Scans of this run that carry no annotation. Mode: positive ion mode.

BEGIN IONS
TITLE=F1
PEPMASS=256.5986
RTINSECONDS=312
245.091 100
236.087 46
254.098 34
239.151 25
227.093 23
135.079 20
185.009 20
99.971 16
240.149 16
149.136 16
136.085 14
98.979 14
210.010 14
239.121 14
END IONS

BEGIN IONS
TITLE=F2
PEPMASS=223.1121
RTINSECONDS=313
186.008 100
204.017 82
167.995 54
207.031 31
212.103 29
109.100 27
161.029 24
183.175 21
194.032 20
158.017 20
207.927 20
206.978 16
218.083 13
END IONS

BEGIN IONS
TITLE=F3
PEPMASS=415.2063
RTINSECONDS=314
119.086 100
413.267 51
386.186 50
413.242 49
393.196 45
141.090 42
405.200 42
372.227 41
368.873 40
209.072 38
404.210 38
121.083 34
200.110 31
289.124 31
END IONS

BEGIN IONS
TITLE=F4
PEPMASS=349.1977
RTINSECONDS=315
330.386 100
301.894 61
111.045 58
151.097 58
325.129 44
184.171 37
339.878 34
326.919 31
342.194 29
343.207 24
257.110 22
339.405 8
END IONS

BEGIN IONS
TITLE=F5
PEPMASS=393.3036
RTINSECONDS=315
393.303 100
253.821 53
89.060 51
319.145 46
166.973 36
174.105 35
307.889 33
103.076 33
306.165 32
298.855 30
110.072 30
350.688 29
345.206 28
391.247 28
END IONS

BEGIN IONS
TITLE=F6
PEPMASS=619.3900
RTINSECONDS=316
103.075 100
89.058 88
117.091 87
191.128 66
147.100 60
175.131 37
205.140 36
131.106 28
173.114 25
177.115 24
219.162 24
87.080 22
194.123 19
223.154 18
END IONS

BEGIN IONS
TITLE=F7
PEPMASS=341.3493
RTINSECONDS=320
341.350 100
268.260 73
269.263 25
308.292 23
326.305 22
290.280 11
324.904 7
319.019 7
227.068 6
279.298 6
299.000 6
321.171 5
325.290 5
331.953 4
END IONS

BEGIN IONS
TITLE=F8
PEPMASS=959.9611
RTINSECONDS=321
959.966 100
672.605 16
482.791 15
495.313 13
491.369 13
820.638 11
735.677 11
185.046 10
670.305 9
166.126 9
607.386 8
829.776 8
798.669 8
634.278 7
END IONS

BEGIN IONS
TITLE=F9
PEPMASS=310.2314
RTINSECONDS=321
310.235 100
308.294 27
207.896 18
300.925 17
247.879 15
219.208 14
276.274 13
249.129 12
220.054 11
279.281 11
193.124 11
218.871 10
270.983 9
293.195 9
END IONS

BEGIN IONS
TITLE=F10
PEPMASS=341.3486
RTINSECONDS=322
268.263 100
341.351 64
308.293 34
326.302 25
269.263 20
95.085 9
278.286 8
99.045 8
339.285 8
299.895 6
330.386 6
323.228 5
127.078 5
266.950 5
END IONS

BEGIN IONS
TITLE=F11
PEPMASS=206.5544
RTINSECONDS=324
105.031 100
179.003 59
184.012 47
197.011 45
188.931 34
195.114 9
END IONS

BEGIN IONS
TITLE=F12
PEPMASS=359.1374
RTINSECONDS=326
359.140 100
341.130 71
190.950 21
172.942 19
323.121 14
342.130 7
208.963 7
281.899 7
240.921 6
324.123 6
210.890 6
261.170 6
136.917 5
171.058 5
END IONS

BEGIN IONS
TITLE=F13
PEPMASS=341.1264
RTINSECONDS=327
268.262 100
341.130 94
190.952 40
136.921 31
192.878 24
208.957 24
154.936 21
323.857 19
305.102 17
282.242 15
270.269 14
156.928 13
191.960 13
269.271 13
END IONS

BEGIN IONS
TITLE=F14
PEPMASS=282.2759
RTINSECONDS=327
282.279 100
252.270 31
231.916 13
133.087 12
207.143 12
201.114 11
260.920 11
265.260 10
224.166 7
167.077 3
END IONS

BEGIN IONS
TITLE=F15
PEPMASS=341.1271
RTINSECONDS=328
341.127 100
268.264 77
269.266 52
172.938 32
323.123 25
136.919 22
339.336 22
227.189 18
318.889 17
190.952 17
251.915 16
310.034 15
295.273 13
268.310 13
END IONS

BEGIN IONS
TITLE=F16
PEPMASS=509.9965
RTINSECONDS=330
507.511 100
498.497 68
431.258 35
433.707 34
435.847 33
507.991 31
288.989 30
229.920 29
330.364 28
432.826 28
404.492 27
500.475 26
450.450 24
457.811 23
END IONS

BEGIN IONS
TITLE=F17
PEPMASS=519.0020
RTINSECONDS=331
498.491 100
507.491 85
133.086 64
117.090 63
147.101 62
511.003 53
191.133 49
249.175 48
498.745 44
480.461 43
158.096 42
266.152 40
462.809 38
211.101 37
END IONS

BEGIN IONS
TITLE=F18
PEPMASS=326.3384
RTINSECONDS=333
326.338 100
308.920 12
282.280 9
317.391 8
257.105 8
211.062 7
295.153 6
309.041 6
286.174 5
304.008 4
309.079 3
232.859 2
310.911 1
END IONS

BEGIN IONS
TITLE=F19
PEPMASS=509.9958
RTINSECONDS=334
117.091 100
133.087 93
89.061 55
161.116 51
507.488 51
103.075 50
191.123 39
205.140 38
439.250 37
305.126 36
338.904 36
442.463 36
388.225 34
447.265 33
END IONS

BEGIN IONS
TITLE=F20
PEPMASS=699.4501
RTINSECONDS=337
103.076 100
117.090 80
89.060 68
131.106 68
161.116 63
209.131 60
205.142 57
679.424 54
177.112 52
119.072 49
147.101 49
191.125 47
426.792 46
293.198 42
END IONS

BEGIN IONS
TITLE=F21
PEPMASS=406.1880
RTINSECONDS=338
406.191 100
388.186 38
384.687 12
391.141 6
275.864 5
251.109 5
217.108 4
389.189 4
140.032 4
167.048 4
292.890 4
387.143 4
290.173 4
252.164 4
END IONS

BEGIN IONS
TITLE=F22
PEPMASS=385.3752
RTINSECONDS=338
385.376 100
312.289 47
294.282 14
383.370 11
313.286 9
309.879 8
289.882 8
138.027 8
251.902 8
263.060 8
211.983 7
360.679 7
374.010 6
99.076 6
END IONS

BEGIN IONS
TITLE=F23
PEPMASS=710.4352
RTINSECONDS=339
710.444 100
708.452 15
707.976 14
129.101 6
340.880 6
432.275 6
228.144 5
245.161 5
649.370 5
149.118 5
590.812 5
508.798 5
602.099 5
505.304 5
END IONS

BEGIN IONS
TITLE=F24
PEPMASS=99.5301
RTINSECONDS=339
97.029 100
88.025 93
79.018 72
87.004 25
END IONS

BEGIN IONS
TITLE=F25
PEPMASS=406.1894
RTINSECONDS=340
406.194 100
388.186 38
320.871 20
390.186 14
328.317 10
388.915 10
389.184 10
370.170 10
395.859 10
220.104 9
182.030 8
352.870 8
287.018 8
152.024 8
END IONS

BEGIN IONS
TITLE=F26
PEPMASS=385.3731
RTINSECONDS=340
385.375 100
312.289 43
313.290 39
200.045 22
233.898 20
325.270 18
98.973 16
367.178 15
383.366 15
368.867 15
250.193 13
249.188 12
364.711 12
225.856 11
END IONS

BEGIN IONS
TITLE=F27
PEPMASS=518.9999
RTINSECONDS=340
507.496 100
498.489 74
507.991 55
517.390 49
516.520 41
165.089 35
502.818 35
480.504 34
337.267 32
295.148 30
260.168 28
480.916 28
496.467 27
510.137 26
END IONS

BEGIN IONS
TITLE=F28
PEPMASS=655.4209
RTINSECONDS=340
103.076 100
117.091 76
161.120 71
131.106 58
133.088 52
89.058 49
147.100 41
178.116 33
101.097 28
118.095 27
253.164 26
226.148 26
221.138 25
162.120 24
END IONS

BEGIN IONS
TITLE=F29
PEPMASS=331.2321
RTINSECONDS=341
271.203 100
272.206 11
294.902 9
286.885 9
91.057 8
105.069 7
301.909 7
255.872 7
293.242 7
243.049 7
311.208 6
308.905 6
140.146 6
311.892 6
END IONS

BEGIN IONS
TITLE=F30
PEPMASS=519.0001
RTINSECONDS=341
184.078 100
104.105 73
507.491 73
498.499 71
191.127 41
95.013 34
461.312 25
359.214 23
212.104 21
319.173 21
233.994 19
468.910 19
351.943 18
508.494 18
END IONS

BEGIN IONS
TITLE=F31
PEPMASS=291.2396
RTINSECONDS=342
291.242 100
231.208 42
107.086 27
210.164 26
265.130 26
155.112 23
252.903 22
139.042 21
238.172 17
220.041 16
118.992 16
262.913 16
212.105 15
269.921 13
END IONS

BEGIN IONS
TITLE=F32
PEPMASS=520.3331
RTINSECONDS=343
507.495 100
520.335 40
312.953 22
391.399 19
103.074 18
399.815 17
101.057 15
368.999 14
413.933 14
414.860 14
312.164 14
466.478 14
507.987 14
205.140 14
END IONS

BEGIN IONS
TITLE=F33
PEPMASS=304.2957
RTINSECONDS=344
304.299 100
212.232 10
225.052 3
281.056 3
91.043 2
302.174 2
213.237 1
174.879 1
219.117 1
END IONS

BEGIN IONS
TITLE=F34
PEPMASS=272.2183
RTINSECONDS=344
90.055 100
183.174 12
191.939 9
262.927 8
95.086 7
216.932 7
219.005 6
91.054 5
268.033 5
255.230 4
END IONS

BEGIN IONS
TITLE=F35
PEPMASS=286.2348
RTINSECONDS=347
286.234 100
217.080 37
109.101 28
104.076 26
266.948 20
209.073 19
104.060 17
276.131 16
227.145 15
86.070 13
240.984 12
231.923 12
END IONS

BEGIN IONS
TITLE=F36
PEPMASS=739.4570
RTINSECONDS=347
739.463 100
736.981 15
737.001 15
145.081 10
133.082 9
164.046 8
730.143 8
118.091 8
304.186 8
655.716 8
707.430 8
405.169 7
436.280 7
261.099 7
END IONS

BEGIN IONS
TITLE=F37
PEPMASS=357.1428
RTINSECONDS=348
282.278 100
355.360 51
355.148 24
283.282 18
297.202 18
296.291 13
310.922 13
346.119 13
257.142 12
338.990 12
141.124 11
352.894 11
286.902 10
76.055 9
END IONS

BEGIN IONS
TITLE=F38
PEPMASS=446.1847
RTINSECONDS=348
423.169 100
428.177 68
387.148 51
405.159 48
351.132 40
240.984 33
244.751 31
262.906 25
424.151 24
416.313 23
97.070 22
388.154 22
428.252 18
421.141 18
END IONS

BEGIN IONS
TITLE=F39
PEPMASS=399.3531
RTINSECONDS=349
296.293 100
399.357 24
297.296 23
END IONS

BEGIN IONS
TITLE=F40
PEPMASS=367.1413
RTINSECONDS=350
367.146 100
365.352 90
305.198 43
287.190 32
321.292 20
320.289 20
223.114 16
285.165 15
156.956 14
149.133 14
103.073 12
243.160 12
359.862 12
314.944 12
END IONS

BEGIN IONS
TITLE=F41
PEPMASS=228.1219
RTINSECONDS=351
222.029 100
211.207 43
167.996 36
194.031 32
140.001 25
176.026 25
204.022 24
208.179 22
217.103 21
109.095 20
223.032 18
142.017 17
211.980 16
127.145 14
END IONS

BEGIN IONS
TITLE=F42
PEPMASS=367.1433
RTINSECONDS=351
365.349 100
305.198 34
261.170 28
320.298 26
287.184 23
271.079 18
355.052 18
294.282 17
223.133 17
289.237 14
296.298 14
163.075 13
264.174 13
245.223 12
END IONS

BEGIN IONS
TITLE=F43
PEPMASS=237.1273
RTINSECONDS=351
222.025 100
186.010 84
204.018 52
158.012 52
228.121 33
199.103 31
115.976 30
95.085 27
163.087 27
168.002 25
113.983 24
212.206 23
85.100 21
187.017 21
END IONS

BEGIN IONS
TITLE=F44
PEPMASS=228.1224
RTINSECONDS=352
204.017 100
222.027 80
140.004 59
208.115 55
163.111 48
186.004 39
216.777 37
102.048 33
167.991 28
160.905 25
194.036 24
222.078 24
207.015 22
205.174 19
END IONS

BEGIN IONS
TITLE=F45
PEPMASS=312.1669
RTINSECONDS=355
300.919 100
164.984 99
243.026 96
296.895 86
309.065 82
216.074 65
283.143 59
264.908 54
253.886 53
290.900 21
303.155 18
226.887 13
END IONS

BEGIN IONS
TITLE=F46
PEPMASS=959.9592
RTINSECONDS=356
959.973 100
957.646 28
958.201 18
957.873 15
475.053 15
392.899 14
950.000 14
957.981 13
770.237 13
542.990 12
818.364 12
301.214 12
469.700 12
740.044 12
END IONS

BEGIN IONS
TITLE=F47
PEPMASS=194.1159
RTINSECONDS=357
194.114 100
174.970 24
162.067 20
104.948 19
152.078 10
176.976 8
END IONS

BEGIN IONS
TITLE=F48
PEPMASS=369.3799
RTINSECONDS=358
296.293 100
369.382 51
367.369 25
322.292 13
207.135 8
205.197 8
359.258 7
297.301 7
311.875 7
334.909 7
127.149 7
283.199 7
211.116 7
229.084 6
END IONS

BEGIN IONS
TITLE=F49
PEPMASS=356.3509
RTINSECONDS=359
356.351 100
107.071 33
296.290 17
354.369 16
282.279 11
309.867 11
276.203 7
205.070 7
270.147 7
284.158 6
275.254 6
336.903 6
354.333 6
337.208 6
END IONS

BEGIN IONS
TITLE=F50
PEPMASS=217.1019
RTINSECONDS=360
217.102 100
212.984 12
118.081 10
209.070 8
181.991 5
END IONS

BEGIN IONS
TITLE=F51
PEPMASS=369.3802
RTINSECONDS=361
367.368 100
296.296 95
369.380 87
322.311 44
297.303 24
268.260 17
332.874 15
297.868 12
323.309 12
338.854 12
350.690 11
211.146 11
367.299 11
353.195 10
END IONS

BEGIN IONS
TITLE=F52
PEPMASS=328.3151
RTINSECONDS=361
310.309 100
125.095 11
313.944 11
308.906 10
311.319 9
97.095 9
95.087 8
310.158 7
292.296 7
309.947 7
164.147 6
328.318 6
280.295 5
267.238 5
END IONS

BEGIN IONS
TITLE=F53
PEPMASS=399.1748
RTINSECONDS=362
397.287 100
283.267 93
305.376 88
322.287 88
197.057 83
310.184 79
127.027 73
340.654 70
240.237 63
175.141 62
259.197 53
297.295 52
319.189 47
239.233 45
END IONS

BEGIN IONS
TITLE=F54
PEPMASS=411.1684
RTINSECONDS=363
411.173 100
331.212 39
393.164 18
349.230 17
261.172 16
225.152 12
243.160 10
302.910 7
287.182 7
308.702 7
101.056 7
269.180 6
342.180 6
127.071 5
END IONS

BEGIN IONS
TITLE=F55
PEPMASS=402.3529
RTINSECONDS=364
402.358 100
283.263 93
284.268 16
400.179 11
274.950 6
179.003 5
400.377 5
284.172 5
338.341 5
317.315 4
400.341 4
133.088 4
331.211 4
END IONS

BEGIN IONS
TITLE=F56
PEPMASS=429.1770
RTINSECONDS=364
411.174 100
130.050 51
429.179 39
393.161 35
412.222 20
371.128 16
157.083 16
221.086 15
372.222 15
413.167 15
331.201 15
179.056 14
349.228 14
162.991 14
END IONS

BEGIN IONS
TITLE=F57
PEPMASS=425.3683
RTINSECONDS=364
322.312 100
425.370 31
157.081 23
349.359 17
292.065 16
365.143 14
369.383 14
396.855 14
335.188 12
302.167 11
224.892 11
368.838 11
339.391 10
321.165 9
END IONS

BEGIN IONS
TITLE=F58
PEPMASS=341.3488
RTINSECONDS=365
341.348 100
296.292 67
163.072 33
297.298 15
105.035 14
134.970 5
268.257 4
331.409 4
312.175 4
279.194 3
212.211 3
339.335 3
188.920 3
239.239 3
END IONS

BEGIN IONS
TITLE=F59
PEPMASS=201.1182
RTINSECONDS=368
191.029 100
131.995 70
187.113 66
123.120 62
111.116 48
159.115 45
159.995 38
161.962 28
END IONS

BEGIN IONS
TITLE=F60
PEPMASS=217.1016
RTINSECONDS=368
217.103 100
158.093 13
END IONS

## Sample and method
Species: Homo sapiens
Acquired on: maXis
Preparation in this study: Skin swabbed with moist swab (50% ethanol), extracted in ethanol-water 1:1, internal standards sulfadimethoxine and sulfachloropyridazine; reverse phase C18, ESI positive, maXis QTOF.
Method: C18 reverse phase, ESI positive, maXis
Clinical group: healthy
Extract: ethanol-water 1:1
Material: facial skin swab
Study: Shiseido skin samples
